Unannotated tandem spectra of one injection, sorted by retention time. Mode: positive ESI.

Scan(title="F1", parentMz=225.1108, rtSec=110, mz=[87.0492,109.0687,111.0796,136.0903,161.1772,162.9995,163.1257,165.1635,167.0916,182.9934,185.1298,187.0858,197.0678,199.0462,207.1035,207.1396,208.0477,219.9322,225.1142], rel=[29,119,118,90,29,28,78,29,88,85,158,85,56,82,59,62,59,59,1000])

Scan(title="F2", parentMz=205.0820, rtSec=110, mz=[123.1193,128.1131,160.1260,187.1064,188.0697,197.0180,197.9693,202.0143], rel=[500,585,886,1000,943,843,457,529])

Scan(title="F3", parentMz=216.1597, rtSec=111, mz=[105.0084,105.0344,107.0720,113.0447,116.1127,125.0349,127.0441,134.0937,142.0845,144.0643,157.0506,160.9970,161.0591,169.0880,169.1389,173.0684,173.1149,174.1521,181.0560,181.0900,193.0559,197.0101,197.0762,197.1154,198.1147,199.1373,199.1544,206.7627,206.7802,216.1623], rel=[98,129,105,151,148,194,163,117,134,79,124,86,136,110,139,115,105,132,136,203,86,134,79,122,108,151,177,69,91,1000])

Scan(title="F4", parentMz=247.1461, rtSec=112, mz=[86.0752,109.0682,127.0857,128.0698,137.0638,149.0646,159.0282,163.0844,170.1522,171.0927,184.1312,188.0710,190.1073,191.0599,203.1170,205.0183,207.0036,207.1323,212.1233,229.1266,230.1408,247.1450], rel=[259,157,172,150,176,139,112,292,86,187,142,472,262,229,176,183,214,169,142,191,307,1000])

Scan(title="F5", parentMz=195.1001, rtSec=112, mz=[111.0863,113.0599,140.8523,141.0454,152.0746,153.0656,167.0694,177.0953,178.1231,179.0556,184.0021,192.9764,195.1018], rel=[124,124,126,101,90,180,131,191,122,131,41,86,1000])

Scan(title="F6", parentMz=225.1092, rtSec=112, mz=[97.0897,124.1153,164.1116,182.0469,189.0903,191.0274,191.0591,205.0204,207.1050,209.0866,215.0125,220.2743,225.1116], rel=[56,77,72,67,52,16,54,78,127,43,28,73,1000])

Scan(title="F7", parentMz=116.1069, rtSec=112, mz=[115.0499,115.0760,116.0853,116.1086], rel=[114,264,160,1000])

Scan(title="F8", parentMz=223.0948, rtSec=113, mz=[105.0274,109.1040,126.0247,138.0470,149.1161,161.0897,163.0762,164.0434,176.0732,185.0243,193.1298,204.0460,205.0698,206.0854,207.0585,209.0758,223.0933], rel=[24,8,22,9,11,28,20,28,25,28,35,26,54,30,26,29,1000])

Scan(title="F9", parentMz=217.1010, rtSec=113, mz=[97.0627,98.9834,99.0412,105.0323,129.0199,130.9904,135.0807,141.0880,144.0808,145.0844,153.0257,166.9523,169.0264,170.1595,171.0763,172.1367,176.0609,179.0058,181.0634,181.1199,183.0271,183.0592,183.1004,184.1095,188.0537,199.0834,199.1213,201.0899,201.1088,207.0582,211.8640,217.1017], rel=[192,178,140,108,105,195,315,172,700,277,152,102,172,166,257,90,166,114,163,117,143,169,1000,149,163,175,219,163,143,111,87,519])

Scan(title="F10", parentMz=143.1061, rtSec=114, mz=[95.0623,97.1001,107.0907,125.0515,125.0890,126.0272,143.1092], rel=[109,283,166,137,217,177,1000])

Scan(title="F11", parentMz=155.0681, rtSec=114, mz=[79.0347,109.1051,111.0718,112.0906,127.0745,137.0600,137.0972,155.0675], rel=[112,439,153,100,186,137,242,1000])

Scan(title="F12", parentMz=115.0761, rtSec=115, mz=[97.0625,115.0755], rel=[166,1000])

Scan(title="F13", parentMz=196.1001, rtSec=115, mz=[99.0787,105.0707,108.9531,131.0866,136.0714,150.0860,151.0767,160.9811,167.1561,170.0839,178.0720,178.0866,179.0633,191.0717,193.0607], rel=[671,711,263,711,342,606,684,1000,500,421,513,355,882,421,711])

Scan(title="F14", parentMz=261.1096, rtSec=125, mz=[86.0983,89.9737,105.0357,106.9289,128.1539,136.0647,143.1098,146.0447,157.0362,161.0628,163.0618,169.0300,170.0758,181.0153,181.0670,182.1270,183.1353,184.1114,186.1014,195.0578,198.1473,199.1123,215.0876,217.0273,219.0818,221.0768,225.1372,226.1453,235.0477,242.0717,242.1582,243.1314,244.1275,246.1124,259.2090,261.1132], rel=[36,28,42,34,36,39,107,44,31,35,35,41,34,40,39,27,40,66,41,27,41,27,37,36,49,34,32,36,91,46,144,92,34,30,35,1000])

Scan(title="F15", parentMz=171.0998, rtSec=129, mz=[79.0545,88.9227,108.0658,125.1004,126.0811,126.1201,129.0837,135.0818,137.0995,148.0191,153.0887,154.0909,154.1185,155.0876,169.0841,171.0982], rel=[39,116,114,132,196,81,85,52,41,41,45,81,147,136,50,1000])

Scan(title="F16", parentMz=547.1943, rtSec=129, mz=[75.0217,88.0384,149.0638,186.0845,186.1476,202.1438,203.0528,203.1389,204.1598,205.1288,219.1051,233.0178,233.0800,234.0947,242.8978,255.0861,261.0786,283.1308,299.0734,299.1442,303.1009,305.2009,320.1790,332.1665,337.0429,337.1037,338.1085,339.1116,367.1847,385.0916,386.1012,401.1364,435.1247,532.2495], rel=[26,23,24,23,27,71,20,20,169,27,29,20,219,20,26,24,20,24,43,34,22,20,20,29,95,1000,202,73,24,26,21,27,20,20])

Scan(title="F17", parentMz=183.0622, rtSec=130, mz=[87.0422,97.0511,105.0675,110.0362,123.0585,125.0552,137.0868,137.0961,141.0842,141.9539,153.0516,154.0674,155.0906,159.9611,165.0854,181.0685,183.0636], rel=[88,83,91,101,61,156,66,82,88,130,73,82,64,103,225,43,1000])

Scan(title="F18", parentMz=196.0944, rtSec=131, mz=[137.0969,149.1012,151.1094,167.0702,169.1270,177.0959,179.0667,179.1072,185.0503,188.0181], rel=[329,228,401,281,377,300,287,1000,413,180])

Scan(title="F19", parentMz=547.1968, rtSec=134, mz=[109.0253,156.1291,184.1337,204.1173,217.1805,232.1388,232.1569,233.0769,234.1408,238.0468,251.1178,252.0518,259.0520,261.1267,261.1737,262.1184,262.1629,263.1587,290.1652,297.1505,298.1069,311.1429,325.2012,336.9954,337.0222,337.1065,338.1068,339.0931,350.1309,363.1451,365.1106,365.1485,367.1230,402.1555,447.1595,545.1899], rel=[23,24,55,29,27,44,43,125,26,24,48,30,24,30,32,32,107,65,23,27,29,23,26,42,67,1000,199,27,26,33,62,45,29,33,31,23])

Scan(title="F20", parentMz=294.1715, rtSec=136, mz=[86.9312,105.0382,107.0321,111.0817,121.0682,122.0636,135.1165,140.8269,142.1222,148.0813,170.1325,170.1560,184.1349,188.1338,194.1317,195.1355,197.0054,200.1343,201.1510,202.1535,212.1671,228.1601,229.1656,230.1525,230.1745,231.1306,232.0939,232.1684,259.0805,275.0921,277.1069,277.2171,278.1720,292.1443,292.2005,294.1702], rel=[39,118,43,31,64,27,32,32,28,32,54,71,94,30,28,32,31,28,30,44,35,32,46,54,206,27,30,30,34,41,31,44,38,92,46,1000])

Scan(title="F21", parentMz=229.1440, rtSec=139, mz=[81.0666,93.0673,95.0526,99.0403,105.0304,106.0411,121.0631,127.0765,135.0777,149.0362,149.0637,150.0677,153.0968,168.1102,169.1205,171.1364,173.0611,174.0324,175.0970,176.1183,182.1481,184.0710,184.1363,185.1394,193.0838,193.1006,195.1030,200.1609,209.0279,210.1521,211.0834,211.1270,211.1505,212.1694,213.0404,213.1131], rel=[315,435,458,380,292,306,245,278,620,227,310,380,435,347,361,236,301,333,537,268,301,301,282,301,245,329,227,342,296,273,250,1000,676,264,352,366])

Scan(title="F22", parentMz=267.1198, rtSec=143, mz=[106.0707,121.0649,127.1435,131.0840,139.0465,142.1129,143.0876,148.0340,155.0985,164.0698,181.0959,184.0827,185.1141,197.0573,198.1190,201.1201,204.1009,206.0463,209.1211,213.0497,219.1026,226.9933,229.0953,238.1140,248.1312,248.1674,249.1136,249.1535,251.0654,251.1461,251.2020,262.0082,263.0780,265.1021,265.1565,267.1187], rel=[27,24,33,30,23,25,29,24,23,23,44,28,28,23,25,24,25,23,43,25,34,24,32,30,48,27,58,47,27,26,28,34,25,41,53,1000])

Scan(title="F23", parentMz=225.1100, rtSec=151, mz=[91.0579,95.0487,99.0511,101.0213,109.0631,119.0834,121.0290,121.0644,122.0357,123.0288,123.0789,129.0955,131.0773,135.1269,139.0269,142.0921,149.0628,150.0571,161.0912,171.0770,178.0885,179.1143,180.0645,180.1057,188.0834,189.0917,189.1196,191.1478,194.0643,206.1240,207.0811,207.1050,207.1349,209.1158,209.1523,225.1102], rel=[96,99,94,89,85,91,93,182,86,88,85,161,93,94,91,91,130,96,112,93,96,163,99,106,102,119,89,138,99,148,140,127,280,164,182,1000])

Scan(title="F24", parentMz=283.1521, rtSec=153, mz=[91.0540,105.0337,113.0594,123.0726,131.0474,135.0831,135.1102,149.0567,166.0612,167.1083,170.0744,171.0828,189.0978,194.1064,195.0610,205.0868,209.0831,209.1576,211.0960,213.0934,215.0840,219.0978,219.1390,225.1012,227.0656,233.0672,247.1296,247.1771,247.2356,265.1372,265.2527,266.1534,267.1187,274.1782,281.1330,283.1506], rel=[14,17,19,15,17,14,15,17,12,14,13,12,14,17,13,17,18,13,12,13,17,19,13,17,14,13,26,12,25,125,23,30,20,14,54,1000])

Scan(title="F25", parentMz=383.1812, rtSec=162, mz=[93.0606,138.0975,145.0915,155.1063,156.0768,163.1142,174.1045,195.0873,196.0932,196.1329,197.0581,210.1125,211.0958,234.1203,277.1393,277.1567,278.0896,278.1555,297.1135,304.1701,305.1438,319.1517,323.1509,323.1688,324.1533,337.1704,347.1528,348.1689,364.2213,365.1709,365.2156,366.1110,366.1732,381.1347,381.1842,383.1819], rel=[23,27,28,40,21,23,39,27,53,25,30,227,31,22,41,50,24,25,31,42,33,29,40,38,32,26,90,24,22,240,24,22,54,68,106,1000])

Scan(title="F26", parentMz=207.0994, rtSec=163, mz=[93.0691,109.0698,109.0995,113.0572,115.0525,120.0801,123.0802,133.1012,137.0941,139.1137,149.0984,150.1059,157.0529,161.0657,161.1230,163.0957,172.1089,173.0828,179.1619,186.9999,188.0328,188.0691,189.0567,189.1316,191.0669,191.1508,192.0264,207.0996], rel=[35,21,46,8,27,30,7,30,30,37,76,34,26,26,29,38,29,39,20,33,22,54,45,29,36,25,14,1000])

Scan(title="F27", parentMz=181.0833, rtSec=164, mz=[97.0921,100.0798,111.9942,121.0628,125.0606,135.0800,142.0295,145.0990,153.0996,162.0298,162.1304,163.0686,163.0884,163.1120,164.0643,164.0802,165.0888,181.0831], rel=[17,33,29,19,24,25,29,32,42,30,27,23,35,33,28,32,33,1000])

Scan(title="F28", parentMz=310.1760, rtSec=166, mz=[95.0579,110.9785,112.0871,121.1116,122.0719,127.1186,138.0876,139.0967,141.0576,152.0971,161.0396,165.0934,175.0630,181.0406,181.0835,182.0792,183.0610,183.0935,191.0659,204.1360,205.0986,233.0684,233.1329,246.1345,247.1356,251.1434,265.1844,275.1101,275.1350,283.0881,291.1625,292.1638,293.1506,294.1519,308.1919,310.1791], rel=[70,45,63,42,56,46,44,43,51,55,42,49,43,55,262,57,121,72,48,51,42,47,108,46,59,439,51,84,142,45,43,190,868,135,139,1000])

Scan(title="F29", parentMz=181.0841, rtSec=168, mz=[91.0552,109.0533,109.1031,119.0851,123.0520,135.0470,135.0717,135.0828,142.0585,149.0574,159.9607,163.0573,165.0580,165.0969,165.1129,181.0830], rel=[80,55,67,115,79,85,90,82,143,67,71,64,63,95,64,1000])

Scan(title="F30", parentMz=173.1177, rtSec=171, mz=[89.0199,93.0772,99.0400,99.0682,109.0580,109.1048,111.0775,129.0760,144.1140,150.0098,155.1092,156.1032,156.1356,173.1210], rel=[160,154,81,51,181,548,157,120,135,123,105,202,148,1000])

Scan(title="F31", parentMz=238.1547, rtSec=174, mz=[81.0189,91.0538,95.0437,105.0337,107.0486,112.0905,117.0899,119.0854,120.9852,122.0545,145.0964,153.0913,159.1201,161.0543,163.0776,163.1160,167.1065,170.1032,170.1571,173.0997,174.1112,176.1169,179.1030,181.0748,189.0685,193.0828,194.1249,201.0991,203.1075,219.1022,220.0991,220.1208,221.0764,221.1655,225.1414,238.1552], rel=[63,60,80,221,92,161,77,59,69,58,57,87,80,105,664,59,60,58,80,83,64,66,95,142,59,120,70,87,81,66,65,58,95,191,69,1000])

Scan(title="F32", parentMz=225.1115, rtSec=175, mz=[95.0882,99.0317,99.0473,109.0956,111.0857,113.0665,121.1029,127.0751,127.1122,135.0844,137.0958,139.1140,149.1313,151.1075,155.0956,161.1384,165.0903,166.0870,167.1032,167.1476,169.0855,169.1233,173.1330,179.1131,181.0528,181.0952,189.1040,191.1073,191.1443,207.0863,207.1332,208.1351,209.0835,209.1111,209.1532,225.1092], rel=[17,13,16,30,11,13,21,15,72,21,16,17,18,48,19,21,14,13,13,17,14,36,14,23,16,17,13,32,39,25,37,12,17,28,166,1000])

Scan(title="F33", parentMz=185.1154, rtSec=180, mz=[104.0577,107.0895,112.1143,114.0594,130.1023,130.1227,131.0631,139.0799,140.1400,142.1234,166.1113,167.0986,167.1240,168.1121,168.1720,169.1256,174.0632,185.1140], rel=[7,8,6,12,6,22,8,7,7,7,6,16,10,11,12,7,10,1000])

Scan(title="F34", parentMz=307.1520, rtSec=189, mz=[93.0634,103.0404,105.0292,121.0654,125.0825,151.0989,164.1081,167.0689,177.1340,183.0986,185.1165,189.1174,190.0852,193.0832,194.0816,206.1139,207.1383,209.0739,210.0510,214.0949,215.1392,262.1819,263.1839,272.8839,273.1723,285.0699,288.1908,289.1369,289.1772,289.1979,291.1528,291.1892,305.1300,305.1971,305.2651,307.1488], rel=[13,18,15,46,13,13,13,13,14,16,15,21,13,15,58,17,17,14,13,16,14,18,16,18,13,13,27,52,20,25,28,16,40,25,14,1000])

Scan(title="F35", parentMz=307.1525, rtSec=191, mz=[95.0886,97.0586,105.0309,121.0646,122.0665,122.9064,125.1027,135.0788,163.0354,164.1067,169.0884,194.0734,204.1217,204.1790,208.1405,211.0383,211.0942,211.1279,230.1590,231.0844,235.1640,239.0064,241.1214,251.0767,262.1773,265.0952,268.1257,271.1346,278.0956,288.1867,289.0742,289.1456,289.1972,290.1797,305.1325,307.1518], rel=[15,12,18,119,22,14,13,14,19,14,14,16,12,12,12,14,19,13,15,12,16,16,13,12,20,14,12,12,14,15,13,41,19,17,62,1000])

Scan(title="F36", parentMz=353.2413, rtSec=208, mz=[91.0537,107.0530,109.0753,121.0709,125.0555,162.1407,164.0385,169.0914,173.1258,181.0341,195.1059,210.1799,235.0853,236.0976,269.0946,273.1404,277.0990,293.1289,310.1644,319.1305,324.2351,332.2060,333.2043,333.2275,334.1689,334.2167,335.2270,336.2285,337.1565,337.2326,338.1817,351.1036,351.1515,351.1841,351.2184,353.2383], rel=[62,62,58,60,57,62,61,95,78,62,94,60,89,110,73,61,86,90,56,62,62,67,77,110,116,100,216,99,78,62,77,93,159,388,728,1000])

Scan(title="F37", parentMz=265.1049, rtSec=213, mz=[93.0654,95.0457,100.0469,101.0040,123.0773,157.0890,161.0862,165.0803,166.1191,168.1392,169.1433,171.1100,176.1088,185.1118,185.1315,187.0246,191.1056,193.1368,197.0671,205.1446,216.0869,221.1003,225.1675,228.1392,229.1406,230.1544,231.1476,236.1250,238.1674,246.1724,247.0871,247.1256,248.1198,263.1023,263.2125,265.1013], rel=[38,43,35,48,36,42,42,42,36,46,57,44,48,41,39,58,51,39,76,51,53,46,49,39,221,47,44,66,35,56,54,64,43,44,42,1000])

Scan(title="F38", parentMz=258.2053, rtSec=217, mz=[88.0197,95.0869,99.0519,107.0839,109.1015,117.0485,129.0885,137.1017,138.0921,142.1222,144.1008,155.0944,156.1004,157.0751,159.1315,163.1075,164.0721,168.1343,179.1432,182.1862,194.1927,195.1337,198.1807,200.1568,200.2051,201.1208,211.1668,223.1650,230.2055,238.1475,239.1608,240.0810,240.1690,242.0879,242.2195,258.2024], rel=[45,58,44,47,41,49,45,48,53,174,87,81,56,52,49,62,45,51,55,64,44,67,119,69,54,49,115,46,56,42,86,45,83,50,44,1000])

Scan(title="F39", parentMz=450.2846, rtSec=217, mz=[105.0404,122.0632,139.1065,141.0649,153.1303,163.0825,164.0748,165.1237,173.1260,187.0872,239.1264,244.1916,253.1429,261.1396,265.1209,268.1689,275.0748,275.2125,292.1861,293.1506,293.2115,294.2250,311.2197,312.2162,313.2253,316.1454,318.1724,335.1737,402.2887,413.1961,430.2535,432.2830,434.2095,448.2273,448.2711,448.3053], rel=[132,936,218,138,148,165,319,200,180,153,160,169,142,126,162,129,129,156,127,169,607,135,1000,241,126,144,159,124,130,175,135,272,160,207,720,542])

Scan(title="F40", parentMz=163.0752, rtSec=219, mz=[105.0312,105.0707,106.0390,107.0727,163.0728], rel=[364,81,21,200,1000])

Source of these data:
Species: Homo sapiens
Instrument: maXis
Material: skin swab
Extract: 80% methanol
Method: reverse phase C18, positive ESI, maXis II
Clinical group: deceased
Treatment: decomposition of donor body outdoors
Project: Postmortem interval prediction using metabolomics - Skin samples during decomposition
